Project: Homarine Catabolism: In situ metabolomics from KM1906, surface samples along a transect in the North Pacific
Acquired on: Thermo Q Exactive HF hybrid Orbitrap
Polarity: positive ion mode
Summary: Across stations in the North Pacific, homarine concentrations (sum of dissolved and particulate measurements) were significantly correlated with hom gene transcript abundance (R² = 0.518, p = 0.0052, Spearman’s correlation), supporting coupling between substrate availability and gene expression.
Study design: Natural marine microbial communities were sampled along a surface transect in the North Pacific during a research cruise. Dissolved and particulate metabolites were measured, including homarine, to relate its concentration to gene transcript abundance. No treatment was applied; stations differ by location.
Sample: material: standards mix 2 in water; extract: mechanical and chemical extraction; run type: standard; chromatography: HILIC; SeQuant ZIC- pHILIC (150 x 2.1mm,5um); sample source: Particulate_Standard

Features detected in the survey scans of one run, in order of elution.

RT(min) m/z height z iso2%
2.54 262.165 4.2e4 - -
2.54 536.166 2.8e4 - -
2.54 112.087 2.7e4 - -
2.54 196.081 2.6e4 - -
2.54 215.164 2.4e4 - -
2.56 384.220 1.0e5 - -
2.56 241.133 3.8e4 - -
2.56 243.207 3.7e4 - -
2.56 93.045 3.6e4 - -
2.56 160.133 3.4e4 - -
2.57 227.331 5.1e4 - -
2.57 257.153 4.4e4 - -
2.57 285.102 3.9e4 - -
2.57 332.186 3.8e4 - -
2.57 273.127 3.5e4 - -
2.57 226.211 3.4e4 - -
2.57 772.386 3.3e4 - -
2.57 121.966 2.5e4 - -
2.59 157.097 9.9e4 - -
2.59 284.295 3.7e4 - -
2.59 100.040 3.3e4 - -
2.59 213.094 2.7e4 - -
2.60 125.060 3.2e4 - -
2.60 143.082 3.1e4 - -
2.60 147.081 2.9e4 - -
2.60 61.049 2.3e4 - -
2.62 124.053 1.0e5 - -
2.62 210.029 3.4e4 - -
2.62 219.048 2.7e4 - -
2.62 158.137 2.6e4 - -
2.63 164.082 4.1e4 - -
2.63 606.131 4.0e4 - -
2.63 105.034 3.7e4 - -
2.63 158.165 3.4e4 - -
2.63 192.087 3.4e4 - -
2.63 286.070 2.9e4 - -
2.63 186.185 2.4e4 - -
2.63 88.051 2.3e4 - -
2.65 594.138 7.3e4 - -
2.65 84.081 3.6e4 - -
2.65 96.056 3.0e4 - -
2.65 110.072 3.0e4 - -
2.65 82.066 2.4e4 - -
2.66 212.074 8.6e4 - -
2.66 373.036 5.9e4 - -
2.66 108.045 4.6e4 - -
2.66 314.092 4.5e4 - -
2.66 87.056 4.2e4 - -
2.66 119.061 3.7e4 - -
2.66 521.359 3.6e4 - -
2.66 107.061 3.2e4 - -
2.66 243.055 3.0e4 - -
2.66 214.180 2.9e4 - -
2.66 366.373 2.8e4 - -
2.66 116.127 2.8e4 - -
2.66 158.081 2.6e4 - -
2.68 294.952 2.5e4 - -
2.68 344.299 2.3e4 - -
2.68 354.337 2.2e4 - -
2.69 199.169 4.4e4 - -
2.69 226.053 4.3e4 - -
2.69 147.984 3.3e4 - -
2.69 382.131 3.2e4 - -
2.69 125.096 2.2e4 - -
2.71 166.050 3.0e4 - -
2.71 304.248 2.6e4 - -
2.71 139.112 2.5e4 - -
2.72 181.122 2.6e4 - -
2.72 330.264 2.3e4 - -
2.72 136.076 2.2e4 - -
2.72 215.164 2.2e4 - -
2.74 204.123 5.2e4 - -
2.74 361.144 2.7e4 - -
2.74 156.102 2.6e4 - -
2.74 65.027 2.2e4 - -
2.74 222.950 2.2e4 - -
2.75 115.964 5.7e4 - -
2.75 113.060 3.0e4 - -
2.77 97.040 5.0e4 - -
2.77 227.328 3.3e4 - -
2.77 482.405 2.5e4 - -
2.78 251.991 6.1e4 - -
2.78 391.961 5.2e4 - -
2.78 302.306 3.1e4 - -
2.78 338.056 2.8e4 - -
2.78 220.118 2.6e4 - -
2.80 256.264 7.6e4 - -
2.80 225.109 6.8e4 - -
2.80 357.967 3.8e4 - -
2.80 212.061 3.8e4 - -
2.80 313.176 3.0e4 - -
2.80 98.061 2.6e4 - -
2.80 396.916 2.6e4 - -
2.80 170.997 2.3e4 - -
2.80 211.097 2.2e4 - -
2.80 127.075 2.1e4 - -
2.81 438.378 3.7e4 - -
2.81 60.058 3.5e4 - -
2.81 208.021 2.9e4 - -
2.81 121.966 2.6e4 - -
2.81 359.205 2.2e4 - -
2.81 480.048 2.2e4 - -
2.84 123.117 2.5e4 - -
2.84 193.159 2.5e4 - -
2.84 169.122 2.4e4 - -
2.86 195.123 3.7e4 - -
2.86 82.053 3.3e4 - -
2.86 216.123 3.1e4 - -
2.86 250.129 2.7e4 - -
2.86 111.044 2.4e4 - -
2.86 142.004 2.3e4 - -
2.86 261.121 2.3e4 - -
2.87 394.353 3.3e4 - -
2.87 128.107 3.3e4 - -
2.87 160.133 2.9e4 - -
2.87 105.070 2.8e4 - -
2.87 178.123 2.6e4 - -
2.89 104.037 2.4e4 - -
2.89 162.058 2.3e4 - -
2.90 66.035 4.1e4 - -
2.90 230.175 3.2e4 - -
2.90 91.051 2.7e4 - -
2.90 158.097 2.4e4 - -
2.90 155.118 2.3e4 - -
2.90 271.087 2.3e4 - -
2.92 127.050 1.0e5 - -
2.92 202.144 3.0e4 - -
2.92 89.060 2.9e4 - -
2.92 171.014 2.8e4 - -
2.92 107.086 2.5e4 - -
2.92 100.040 2.4e4 - -
2.92 199.054 2.1e4 - -
2.93 218.212 2.5e4 - -
2.93 428.276 2.3e4 - -
2.95 148.097 3.9e4 - -
2.95 227.201 3.2e4 - -
2.95 183.018 2.6e4 - -
2.96 227.212 4.4e4 - -
2.96 416.374 2.8e4 - -
2.96 332.949 2.2e4 - -
2.96 285.099 2.2e4 - -
2.96 447.347 2.1e4 - -
2.98 139.050 4.2e4 - -
2.98 437.346 3.2e4 - -
2.98 399.109 3.2e4 - -
2.98 147.081 3.1e4 - -
2.98 167.987 2.7e4 - -
2.98 111.081 2.3e4 - -
2.98 204.087 2.3e4 - -
2.98 193.134 2.2e4 - -
2.99 425.267 3.5e4 - -
2.99 245.194 3.5e4 - -
2.99 65.027 2.8e4 - -
2.99 68.050 2.5e4 - -
2.99 186.185 2.3e4 - -
3.01 313.176 3.4e4 - -
3.01 84.057 2.3e4 - -
3.02 419.315 6.0e4 - -
3.02 402.176 6.0e4 - -
3.02 384.359 4.8e4 - -
3.04 420.133 8.5e4 - -
3.04 343.154 7.5e4 - -
3.04 292.014 5.6e4 - -
3.04 188.948 4.7e4 - -
3.04 350.905 3.4e4 - -
3.04 123.682 2.7e4 - -
3.04 183.010 2.6e4 - -
3.05 186.947 1.5e5 - -
3.05 185.173 3.7e4 - -
3.05 244.264 3.6e4 - -
3.05 110.060 2.6e4 - -
3.05 358.234 2.5e4 - -
3.05 112.087 2.4e4 - -
3.07 520.356 1.5e5 1 -
3.07 144.077 4.5e4 - -
3.07 324.217 4.3e4 - -
3.07 166.966 3.4e4 - -
3.07 437.374 3.2e4 - -
3.08 354.051 7.1e4 - -
3.08 203.139 6.1e4 - -
3.08 229.199 4.0e4 - -
3.08 438.379 3.7e4 - -
3.08 86.097 3.1e4 - -
3.08 355.368 2.3e4 - -
3.10 112.062 1.2e5 - -
3.10 360.180 7.0e4 - -
3.10 286.117 4.9e4 - -
3.10 60.058 4.7e4 - -
3.10 227.175 4.6e4 - -
3.10 453.369 2.9e4 - -
3.11 156.991 1.0e5 - -
3.11 180.138 6.1e4 - -
3.11 96.056 5.2e4 - -
3.13 103.087 3.4e4 - -
3.16 159.149 7.3e4 - -
3.16 98.985 6.9e4 - -
3.16 212.165 5.1e4 - -
3.16 127.087 5.1e4 - -
3.17 297.050 1.5e5 - -
3.17 290.269 1.0e5 - -
